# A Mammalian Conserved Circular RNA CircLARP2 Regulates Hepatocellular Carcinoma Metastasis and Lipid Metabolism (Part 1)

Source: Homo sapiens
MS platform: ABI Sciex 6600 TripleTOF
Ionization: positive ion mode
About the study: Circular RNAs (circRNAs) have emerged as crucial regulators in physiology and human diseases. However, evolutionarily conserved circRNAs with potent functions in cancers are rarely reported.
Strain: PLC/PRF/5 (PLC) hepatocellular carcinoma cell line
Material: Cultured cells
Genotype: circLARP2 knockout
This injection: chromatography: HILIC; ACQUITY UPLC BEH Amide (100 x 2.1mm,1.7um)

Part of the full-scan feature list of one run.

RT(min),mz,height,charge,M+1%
13.64,572.575,5.2e6,1,46
13.66,608.596,1.3e7,1,42
13.66,639.591,1.8e6,-,-
13.67,1022.746,1.0e7,1,62
13.67,679.585,9.7e6,1,47
13.67,836.636,5.1e6,1,46
13.67,702.660,3.9e6,1,48
13.67,670.609,2.2e6,1,43
13.67,617.584,1.7e6,-,-
13.68,1000.764,1.1e7,1,64
13.68,682.610,3.1e6,1,36
13.69,658.648,6.2e6,1,47
13.69,982.753,5.9e6,1,59
13.69,642.617,5.6e6,1,44
13.69,808.619,4.8e6,1,46
13.69,660.627,1.7e6,1,49
13.71,653.474,2.2e7,1,45
13.71,618.617,2.1e7,1,44
13.71,676.549,1.7e7,1,46
13.71,668.654,1.1e7,1,49
13.71,830.709,1.0e7,1,55
13.71,600.606,3.2e6,1,47
13.71,890.697,2.8e6,1,57
13.71,669.448,2.8e6,1,39
13.71,825.682,2.4e6,-,-
13.71,1201.824,2.4e6,1,65
13.71,772.656,2.3e6,1,64
13.71,1234.016,2.1e6,-,-
13.71,790.667,2.0e6,-,-
13.71,596.596,1.7e6,-,-
13.71,620.596,1.7e6,1,49
13.72,631.492,2.5e7,1,48
13.72,803.700,1.9e7,1,54
13.72,1012.704,3.7e6,1,72
13.72,1208.000,3.5e6,1,104
13.72,1132.041,3.3e6,1,72
13.72,393.226,3.0e6,1,28
13.72,1064.717,1.8e6,1,54
13.72,865.702,1.8e6,-,-
13.72,1179.842,1.8e6,1,87
